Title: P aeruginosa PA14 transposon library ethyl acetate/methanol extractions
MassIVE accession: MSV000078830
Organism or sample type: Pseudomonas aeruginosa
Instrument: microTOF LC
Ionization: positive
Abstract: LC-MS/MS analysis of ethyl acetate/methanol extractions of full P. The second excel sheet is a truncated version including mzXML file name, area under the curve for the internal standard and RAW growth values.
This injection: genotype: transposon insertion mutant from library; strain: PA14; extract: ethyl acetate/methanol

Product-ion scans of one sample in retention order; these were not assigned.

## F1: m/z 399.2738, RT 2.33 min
391.2206|4
339.1928|4
281.1422|4
266.1294|4
240.1464|4
239.1892|4
236.1333|4
231.1324|4
230.1576|13
229.1553|100
213.1299|6
183.1494|8
182.0875|5
176.0912|4
143.1189|14
112.0935|6
112.0416|4
70.0685|16

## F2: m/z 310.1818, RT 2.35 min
308.1029|13
300.1730|17
263.1322|8
245.1558|12
244.1656|100
226.1579|13
217.1351|39
209.1293|10
199.1190|8
147.1108|46
130.0865|29
129.1050|14
120.0835|32
115.0842|8
112.1088|8
98.0626|9
84.0812|13
70.0666|29

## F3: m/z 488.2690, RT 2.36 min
342.1861|16
341.1842|77
263.1473|5
262.1134|5
261.1293|9
245.1243|45
244.1301|100
233.1284|23
218.1365|12
217.1333|60
211.1418|6
201.1293|6
147.0746|22
136.0729|7
126.0566|5
120.0823|27
98.0597|9
70.0722|7

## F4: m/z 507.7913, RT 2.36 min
474.2148|41
446.2092|24
392.1623|27
363.1803|24
345.1661|26
328.1774|47
314.1761|39
300.1486|32
267.1205|23
263.1440|35
249.0976|22
245.1223|24
237.1171|29
217.1207|100
213.1206|36
181.0982|55
155.0959|30
110.0707|22

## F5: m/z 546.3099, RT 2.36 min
377.1858|5
376.1874|6
341.1750|4
280.1378|3
279.1360|23
268.1668|6
262.1286|16
261.1241|77
244.1250|3
234.1345|18
233.1313|100
213.1225|4
198.1324|4
171.1137|11
143.1222|8
136.0776|9
116.0744|6
70.0681|4

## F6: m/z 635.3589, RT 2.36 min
391.2352|4
388.0993|4
341.1859|23
316.1738|4
315.1736|9
314.1737|100
296.1624|8
267.1119|3
252.1754|3
244.1320|7
229.1503|9
218.1238|8
217.1213|45
211.1468|4
209.0932|4
181.0942|3
155.1118|3
70.0658|5

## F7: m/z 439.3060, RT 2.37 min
372.1807|10
366.1310|9
327.2103|22
326.2101|67
260.1834|9
244.1704|13
230.1506|14
229.1553|100
213.1226|33
212.1470|10
211.1451|70
195.1142|9
184.1498|16
183.1483|72
140.1467|11
98.0578|18
86.0979|27
70.0669|9

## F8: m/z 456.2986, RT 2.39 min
358.2117|8
357.2132|52
343.1949|8
340.1880|17
263.1376|8
260.1616|17
245.1329|8
244.1340|17
243.1364|43
242.1522|47
226.1205|100
198.1255|14
197.1322|28
196.1435|8
169.1346|20
132.1037|8
115.0875|10
70.0666|20

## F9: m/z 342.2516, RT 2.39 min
321.1263|4
302.1796|4
296.1821|3
258.1517|5
246.0887|4
233.9438|4
230.1579|16
229.1542|100
211.1454|8
197.1273|6
184.1299|4
183.1517|8
182.0870|3
152.1020|3
86.0998|14
84.0465|5
71.0710|3
70.0620|6

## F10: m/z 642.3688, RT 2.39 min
473.2441|17
472.2412|73
455.2096|13
375.1894|15
357.1740|20
356.1732|8
355.1604|54
247.1297|7
245.1162|7
241.0855|8
240.1120|7
230.1136|7
229.1185|18
227.1215|12
226.1194|100
201.1297|8
198.1257|19
115.0894|7

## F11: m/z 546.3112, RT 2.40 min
403.2496|5
376.1812|10
357.2060|8
279.1301|17
268.1644|7
262.1259|5
261.1255|56
244.1333|5
234.1330|11
233.1291|100
229.1621|8
213.1196|9
188.0699|8
171.1149|6
136.0754|7
116.0735|6
72.0847|5
70.0665|7

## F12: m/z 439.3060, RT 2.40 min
403.1984|5
392.2540|6
327.2130|18
326.2070|68
292.1373|5
281.1094|5
230.1560|16
229.1559|75
215.1417|5
213.1239|9
212.1457|10
211.1474|100
187.1445|5
183.1513|65
167.1487|5
116.0722|8
115.0568|5
86.1015|5

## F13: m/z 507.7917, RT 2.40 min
474.2118|33
446.2081|24
392.1587|21
346.1473|39
328.1699|34
314.1775|100
310.1814|19
302.1574|21
287.1582|19
266.1325|28
237.1199|20
218.1265|19
217.1208|99
213.1259|42
208.1142|36
181.0973|23
110.0724|27
84.0832|24

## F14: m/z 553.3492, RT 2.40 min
440.2531|25
343.1893|12
325.1877|16
309.1497|19
308.1523|8
267.1337|10
261.1225|9
245.1139|17
244.1292|14
230.1194|17
229.1561|100
227.1788|11
213.1098|8
212.1040|43
211.1444|21
199.1797|7
184.1111|9
183.1489|15

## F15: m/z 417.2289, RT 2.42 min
284.1400|5
274.1570|5
244.1649|5
217.1342|11
216.1256|40
202.1107|25
162.0789|9
159.0674|8
156.0844|8
155.0821|100
145.0554|5
128.0924|7
127.0897|48
120.0826|21
116.0725|16
115.0433|6
99.0446|4
70.0657|5

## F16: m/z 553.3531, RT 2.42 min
440.2482|15
423.2197|5
343.2020|5
326.1897|6
325.1926|22
309.1490|8
308.1734|5
267.1380|9
245.1183|7
244.1410|8
230.1553|10
229.1556|100
212.1050|29
211.1410|11
195.0757|5
184.1118|5
183.1511|9
167.0824|11

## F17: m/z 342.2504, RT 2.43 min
336.0069|6
300.1227|6
234.1294|7
234.0611|8
230.1574|10
229.1570|100
215.7782|8
211.1477|12
199.0923|8
197.1327|8
195.9659|7
184.1487|7
183.1495|9
169.0828|8
143.0975|9
86.0986|6
84.0483|6
70.0673|24

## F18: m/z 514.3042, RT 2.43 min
415.2286|8
313.1811|7
299.0635|8
280.1562|7
270.1474|15
268.1188|7
230.1642|10
229.1539|100
217.1286|8
211.1500|10
188.0789|7
169.1598|7
159.0743|20
155.0882|12
143.0975|8
127.0880|7
120.0880|9
116.0711|13

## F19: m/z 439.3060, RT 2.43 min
409.4432|6
327.2086|17
326.2076|88
296.2374|7
244.1722|6
230.1579|10
229.1572|100
213.1237|13
212.1470|6
211.1464|58
201.1255|7
192.0596|5
183.1510|60
170.0788|6
137.0778|5
116.0730|12
86.0980|18
70.0683|20

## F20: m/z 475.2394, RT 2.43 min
378.1988|3
360.2039|2
261.1305|2
247.0732|5
235.9861|2
230.1628|14
229.1553|100
220.0846|5
219.0818|19
211.1538|2
207.1128|2
187.0838|3
183.1500|7
172.0810|9
171.0768|31
101.0260|2
86.0999|3
70.0658|5

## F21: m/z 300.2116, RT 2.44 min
298.1384|12
247.1462|9
231.1351|10
218.1109|14
216.1259|29
203.1145|14
202.1085|100
198.1166|9
193.1329|11
172.0880|10
160.0727|11
151.0821|11
145.0521|13
143.1028|19
133.0777|11
123.1196|15
93.0661|10
84.0775|8

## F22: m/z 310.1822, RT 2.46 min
300.1731|22
245.1629|23
244.1693|100
226.1565|13
218.1362|15
217.1352|47
211.0895|17
209.1305|15
203.1145|13
147.1150|71
131.0926|9
130.0889|33
129.1039|17
121.0831|10
120.0835|34
104.0535|31
84.0837|25
70.0661|58

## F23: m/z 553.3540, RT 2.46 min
440.2530|16
343.1993|11
326.1801|12
325.1883|20
309.1498|15
308.1649|4
307.1753|4
267.1410|9
239.1417|5
230.1586|14
229.1565|100
212.1046|40
211.1467|15
195.0777|5
184.1107|9
183.1524|11
167.0843|6
70.0666|4

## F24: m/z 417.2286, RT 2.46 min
391.2328|3
302.1575|3
274.1503|6
263.1462|8
245.1250|8
229.1538|11
217.1335|6
202.1098|3
199.1642|3
156.0801|12
155.0836|100
144.0828|3
128.0887|7
127.0888|95
120.0836|8
116.0719|17
87.1023|4
70.0679|5

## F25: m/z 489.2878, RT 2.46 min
376.1848|17
374.2072|8
279.1379|58
263.1362|16
262.1172|6
261.1240|83
245.1284|6
235.1448|6
234.1332|11
233.1311|100
229.1559|10
212.1465|6
211.1448|77
201.1241|6
183.1520|65
136.0795|35
116.0720|21
70.0669|11

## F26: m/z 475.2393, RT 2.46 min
247.0830|3
230.1583|7
229.1556|100
219.0820|10
171.0777|10
159.0661|3
153.0697|4

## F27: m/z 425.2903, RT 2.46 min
328.2303|6
312.2013|16
310.2141|11
292.1269|6
229.1547|11
215.1416|100
212.1439|5
211.1451|88
199.1472|12
197.1313|64
185.1674|18
183.1521|67
169.1350|69
120.0810|9
116.0731|12
98.0602|8
86.0965|11
70.0669|10

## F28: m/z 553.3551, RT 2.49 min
440.2500|26
343.1971|12
326.1801|8
325.1890|20
309.1484|17
308.1610|5
307.1794|4
267.1345|7
239.1419|5
230.1599|13
229.1565|100
213.1070|4
212.1052|45
211.1459|14
195.0785|10
184.1101|8
183.1489|14
167.0813|8

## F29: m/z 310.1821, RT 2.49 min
301.1661|12
300.1727|19
245.1654|29
244.1678|100
227.1418|34
226.1575|27
218.1441|10
217.1370|44
215.1233|10
211.0886|12
165.1115|12
147.1151|45
130.0874|21
129.1006|9
120.0811|31
104.0529|28
84.0809|25
70.0673|29

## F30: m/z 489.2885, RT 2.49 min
376.1827|18
374.2086|16
279.1366|56
263.1378|29
262.1284|11
261.1253|78
245.1297|43
234.1331|13
233.1301|94
229.1559|15
212.1452|12
211.1463|100
183.1498|47
136.0767|44
120.0810|11
116.0734|20
86.0984|13
70.0669|12

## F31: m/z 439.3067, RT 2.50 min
328.2100|3
327.2090|14
326.2096|72
324.2369|3
230.1560|13
229.1554|100
213.1273|3
212.1460|3
211.1449|29
184.1526|3
183.1514|32
126.0554|3
116.0721|6
98.0625|5
86.0971|3
70.0672|5

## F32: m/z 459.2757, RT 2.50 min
362.1918|4
361.1899|16
360.1941|68
348.1845|3
264.1443|13
263.1403|100
246.1328|4
245.1179|3
229.1552|11
200.1402|4
197.1304|21
195.1099|4
183.1380|3
169.1336|24
167.1133|4
126.0630|3
72.0794|5
70.0680|6

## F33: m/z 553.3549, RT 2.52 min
440.2511|27
343.2004|13
326.1870|7
325.1903|20
309.1487|19
308.1649|9
307.1765|6
267.1336|6
239.1391|5
230.1611|9
229.1565|100
213.1081|6
212.1048|41
211.1454|15
195.0789|10
184.1098|8
183.1509|18
167.0840|8

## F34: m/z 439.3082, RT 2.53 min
327.2143|15
326.2104|100
308.1975|2
230.1608|12
229.1578|100
213.1267|3
212.1510|6
211.1463|34
195.1154|6
184.1559|3
183.1507|42
126.0583|3
98.0610|5
86.0964|4
70.0665|9

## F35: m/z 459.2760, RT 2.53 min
362.1917|3
361.1964|15
360.1916|70
348.1932|3
265.1426|4
264.1444|15
263.1430|100
229.1529|10
217.1306|3
197.1299|28
195.1158|2
170.1386|5
169.1339|27
167.1243|2
157.0977|4
126.0566|6
120.0852|2
70.0673|8

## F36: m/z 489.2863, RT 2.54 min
376.1781|17
355.1653|15
344.1814|23
326.1838|16
298.1275|15
263.1399|26
247.1347|16
245.1336|40
244.1275|17
235.1535|27
233.1304|21
229.1562|100
217.1359|38
211.1484|16
183.1387|15
136.0770|15
116.0711|18
70.0669|19

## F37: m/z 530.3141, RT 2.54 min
432.1792|5
383.2262|7
302.1505|11
286.1789|8
263.1395|9
246.1341|6
245.1292|17
244.1590|6
230.1575|12
229.1572|100
217.1328|6
198.1312|5
183.0692|5
155.0820|51
141.1069|9
127.0916|11
120.0807|5
70.0661|9

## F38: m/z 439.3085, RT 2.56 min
327.2127|12
326.2104|78
230.1582|12
229.1583|100
213.1269|3
212.1507|5
211.1464|25
195.1146|6
184.1546|4
183.1513|34
167.1235|3
126.0572|4
116.0713|4
98.0607|6
86.0973|8
70.0673|4

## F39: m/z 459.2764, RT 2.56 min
361.1936|11
360.1929|75
265.1559|2
264.1461|17
263.1414|100
251.1441|2
229.1570|3
213.1201|3
201.1209|2
197.1292|20
195.1131|3
181.0909|3
170.1372|2
169.1328|18
126.0567|4
98.0628|5
72.0794|3
70.0662|7

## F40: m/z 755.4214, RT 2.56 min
527.2456|7
441.2588|16
440.2508|83
423.2186|5
413.2014|5
343.1991|7
326.1789|5
316.1538|9
309.1476|8
230.1610|11
229.1567|100
213.1088|6
212.1040|81
203.0692|6
195.0794|6
184.1089|10
167.0841|6
86.0976|5

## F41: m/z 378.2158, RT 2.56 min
309.1488|16
239.1407|24
230.1556|17
229.1544|100
212.1024|48
203.0692|45
201.1215|28
184.1113|28
175.0733|36
167.0856|63
157.0622|58
139.0881|13
131.0840|14
125.0683|26
120.0779|18
115.0523|14
86.0974|16
70.0672|14

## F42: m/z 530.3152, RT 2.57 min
383.2250|26
360.1917|6
302.1605|13
286.1789|8
269.1724|6
268.1605|10
246.1320|7
245.1331|26
230.1575|17
229.1563|100
217.1333|32
185.8391|6
159.0984|7
155.0827|47
127.0890|35
121.0818|8
120.0770|7
70.0703|15

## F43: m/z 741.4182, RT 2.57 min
594.3313|14
513.2957|16
512.2878|41
484.2951|46
440.2482|17
399.1962|17
366.2249|13
365.2130|21
337.2259|51
302.1503|17
284.1391|14
252.1371|13
245.1285|15
231.1174|14
230.1153|100
217.1348|21
183.1507|28
155.0825|25

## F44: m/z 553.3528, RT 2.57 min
440.2481|11
439.1944|12
360.1920|18
344.1741|14
327.2148|23
326.2075|85
325.1806|21
308.1592|13
244.1278|32
230.1545|22
229.1570|100
213.1284|15
212.1060|17
211.1454|20
200.1441|39
183.1570|24
167.0725|11
70.0645|17

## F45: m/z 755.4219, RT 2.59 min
527.2489|4
441.2528|11
440.2518|59
423.2245|5
422.2419|4
413.2054|4
343.1985|8
316.1534|7
309.1496|5
230.1589|9
229.1556|100
213.1076|8
212.1050|63
203.0684|5
195.0769|4
184.1107|8
167.0827|10
86.0980|4

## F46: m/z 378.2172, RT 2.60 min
309.1507|32
300.1230|16
229.1555|100
212.1004|43
203.0653|22
195.0758|29
193.1237|16
184.1078|21
183.1497|17
175.0711|26
167.0839|88
157.0597|22
150.0556|18
125.0721|16
120.0794|28
115.0480|17
86.0947|27
70.0670|24

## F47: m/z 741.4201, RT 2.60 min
594.3167|21
513.2881|23
512.2897|69
484.2914|52
399.2146|18
365.2185|33
337.2264|53
302.1559|19
284.1386|18
252.1339|52
245.1322|17
240.1768|15
230.1151|100
217.1352|23
213.0898|15
188.1434|20
183.1487|38
155.0827|57

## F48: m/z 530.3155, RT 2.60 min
383.2184|11
371.2098|6
286.1792|9
284.1418|6
274.1520|6
270.1470|6
269.1483|8
263.1397|10
246.1287|13
245.1289|28
230.1603|17
229.1566|100
217.1405|25
183.1464|9
169.0991|6
155.0842|24
127.0878|23
120.0828|18

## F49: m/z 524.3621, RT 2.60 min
381.2859|5
326.2020|9
312.1935|24
310.2180|20
229.1621|6
225.0989|4
215.1448|11
214.1688|9
213.1613|19
211.1463|4
198.1352|5
197.1296|100
186.1653|6
185.1646|31
183.1472|5
169.1349|80
116.0718|14
70.0644|8

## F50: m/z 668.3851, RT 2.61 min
497.0836|7
441.2625|7
440.2473|16
413.1913|12
326.2022|13
309.1508|17
261.1198|10
230.1565|10
229.1548|100
213.0963|11
212.1044|38
201.1281|8
195.0832|7
184.1179|14
181.0992|7
167.0855|7
156.0817|7
146.1017|8

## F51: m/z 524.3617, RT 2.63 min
425.2771|9
326.2129|9
312.1976|12
310.2126|39
296.1931|6
229.1531|19
215.1389|11
213.1614|16
211.1520|10
198.1341|15
197.1292|86
185.1664|23
183.1547|10
170.1408|6
169.1356|100
116.0725|18
86.0976|9
70.0665|9

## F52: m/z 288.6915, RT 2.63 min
252.1329|7
251.1484|10
224.1631|14
223.1615|39
218.1250|7
179.1441|10
178.1372|36
169.0494|8
160.0967|7
156.1056|7
130.0654|7
118.0708|9
116.0664|9
110.0745|100
102.0930|7
95.0626|20
83.0577|8
70.0616|10

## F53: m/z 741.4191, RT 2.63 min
594.3228|13
512.2867|41
484.2941|67
366.2252|13
365.2160|28
337.2258|41
326.2069|13
302.1519|13
285.2066|17
268.1703|17
245.1264|18
244.1266|17
231.1173|17
230.1156|100
217.1345|16
183.1519|29
155.0816|17
120.0805|24

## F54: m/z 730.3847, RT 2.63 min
489.2921|5
488.2816|15
487.1937|4
459.2047|8
391.2349|5
340.1349|18
312.1363|3
257.0962|4
245.1558|11
244.1678|100
243.0813|3
226.1552|13
217.1340|26
167.0834|7
148.1171|4
147.1167|12
101.1092|3
70.0653|3

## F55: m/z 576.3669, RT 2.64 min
576.3672|12
461.2780|11
348.1365|8
327.2091|9
326.2111|41
324.2262|8
263.1321|8
251.1523|100
236.1620|9
229.1560|19
223.1579|64
211.1460|78
206.1321|8
199.1819|7
183.1470|47
178.1347|29
159.0661|7
110.0696|11

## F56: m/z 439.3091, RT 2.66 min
327.2080|3
326.2087|21
324.2285|7
255.1720|2
230.1569|4
229.1554|33
212.1492|14
211.1468|100
184.1540|8
183.1514|92
126.0559|2
116.0717|12
98.0612|5
86.0977|9
70.0672|8

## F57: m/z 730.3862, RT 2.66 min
489.2804|4
488.2893|10
487.1968|4
459.2067|10
391.2282|4
341.1369|4
340.1325|19
312.1407|3
245.1646|13
244.1669|100
243.0828|5
227.1534|5
226.1553|21
218.1329|3
217.1338|32
215.0843|4
147.1146|6
129.1043|4

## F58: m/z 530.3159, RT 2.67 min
393.2225|4
384.2356|4
383.2318|30
337.2291|4
302.1495|3
286.1751|19
284.1428|7
245.1308|12
240.1688|4
230.1601|14
229.1552|100
218.1323|5
217.1325|10
183.1515|5
155.0818|29
127.0899|8
120.0823|17
70.0659|8

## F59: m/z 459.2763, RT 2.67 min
365.1196|5
364.2250|11
362.1877|4
361.1910|8
360.1915|74
264.1464|13
263.1373|100
254.1022|4
229.1527|4
226.1234|4
217.1319|6
201.1195|5
197.1292|27
195.1130|5
169.1369|28
127.0160|4
126.0579|8
70.0648|7

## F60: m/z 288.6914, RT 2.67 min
252.1599|6
251.1517|39
234.1292|10
223.1554|98
207.1401|7
206.1297|15
194.1231|6
179.1404|8
178.1329|72
161.1227|6
156.0978|7
150.0858|7
116.0719|23
111.0687|16
110.0747|100
95.0627|6
83.0614|10
70.0701|6

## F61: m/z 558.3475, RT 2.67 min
361.1954|22
360.1935|100
344.1869|5
327.2108|4
326.2186|5
264.1440|14
263.1408|65
247.1149|2
226.1243|2
217.1314|2
202.1089|2
199.1480|5
195.1136|3
171.1491|10
167.1213|3
70.0656|3

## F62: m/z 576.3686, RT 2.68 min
495.2525|5
461.2836|11
327.2013|5
326.2078|20
294.2002|5
252.1507|5
251.1544|100
229.1537|21
224.1622|6
223.1571|78
211.1440|63
206.1343|6
187.1447|5
184.1541|4
183.1486|62
178.1367|21
138.0645|6
110.0728|20

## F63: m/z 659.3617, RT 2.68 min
588.3011|5
542.2543|7
491.2541|13
413.2151|6
346.1859|4
345.1885|11
344.1837|100
316.1661|8
247.1320|4
245.1261|13
229.1194|16
228.1064|6
227.1039|36
217.1336|11
199.1095|12
169.0999|30
141.1044|9
70.0688|6

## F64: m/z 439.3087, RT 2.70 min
327.2114|5
326.2099|20
324.2301|4
230.1601|5
229.1567|40
212.1487|13
211.1461|100
184.1548|15
183.1509|99
126.0581|4
116.0722|19
98.0624|3
86.0981|18
70.0657|11

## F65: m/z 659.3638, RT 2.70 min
491.2517|11
413.2199|5
345.1859|18
344.1849|100
326.1738|8
316.1703|10
298.1577|8
247.1321|9
246.1310|5
245.1252|8
229.1239|9
228.1126|5
227.1047|43
217.1344|9
199.1084|19
169.0988|32
141.1043|11
120.0810|8

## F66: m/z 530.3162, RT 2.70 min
384.2315|4
383.2324|23
371.2141|3
337.2294|5
302.1547|5
287.1779|8
286.1793|26
284.1360|4
269.1544|6
252.1367|7
245.1311|17
230.1566|15
229.1568|100
217.1371|16
155.0830|30
127.0891|22
120.0846|4
70.0660|10

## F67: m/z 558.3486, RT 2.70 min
362.2026|2
361.1968|18
360.1950|100
264.1439|14
263.1410|96
199.1452|7
195.1122|4
171.1508|6
167.1184|3
166.0883|2
126.0574|2
70.0663|3

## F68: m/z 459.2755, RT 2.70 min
418.1953|6
410.2950|6
364.2284|7
361.1911|26
360.1920|51
264.1425|10
263.1402|100
251.1364|8
250.0848|5
223.1812|6
217.1308|12
205.1088|5
201.1210|7
197.1288|44
169.1353|40
110.0735|5
101.0709|6
70.0669|16

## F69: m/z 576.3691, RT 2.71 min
461.2854|15
439.2911|8
327.2164|9
326.2089|37
324.2271|6
252.1537|20
251.1547|100
229.1559|26
224.1599|15
223.1570|93
212.1502|16
211.1464|94
206.1325|6
184.1535|8
183.1505|36
178.1344|24
116.0711|10
110.0726|27

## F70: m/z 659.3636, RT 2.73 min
588.3040|4
492.2580|3
491.2517|12
374.1690|3
345.1848|15
344.1836|100
316.1658|10
298.1571|4
247.1293|5
245.1252|8
229.1220|16
227.1051|25
217.1341|6
199.1098|19
169.0982|27
141.1039|13
120.0841|6
70.0676|3

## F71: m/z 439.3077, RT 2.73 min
327.2127|5
326.2072|33
325.2339|3
324.2307|5
230.1595|3
229.1561|41
226.1546|3
225.1616|3
213.1514|4
212.1488|21
211.1451|100
184.1545|14
183.1505|88
167.1528|5
126.0596|3
116.0716|14
98.0628|12
86.0975|13

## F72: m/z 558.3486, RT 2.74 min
362.1994|3
361.1953|23
360.1958|100
264.1438|13
263.1414|98
199.1474|6
195.1117|6
171.1497|6
167.1179|3
126.0597|2

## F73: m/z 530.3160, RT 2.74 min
399.2009|4
393.2132|3
384.2259|2
383.2296|14
365.2173|3
286.1772|20
284.1354|7
274.1588|3
270.1712|2
269.1531|2
245.1284|4
230.1591|7
229.1560|100
217.1355|11
183.1456|5
155.0840|29
127.0884|14
120.0837|6

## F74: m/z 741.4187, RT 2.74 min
594.3201|18
513.2914|17
512.2867|51
484.2951|48
399.2044|12
365.2205|38
337.2247|38
302.1494|13
252.1349|9
245.1330|16
240.1736|27
230.1158|100
217.1366|23
211.1492|8
188.1435|12
183.1516|28
155.0815|23
120.0818|7
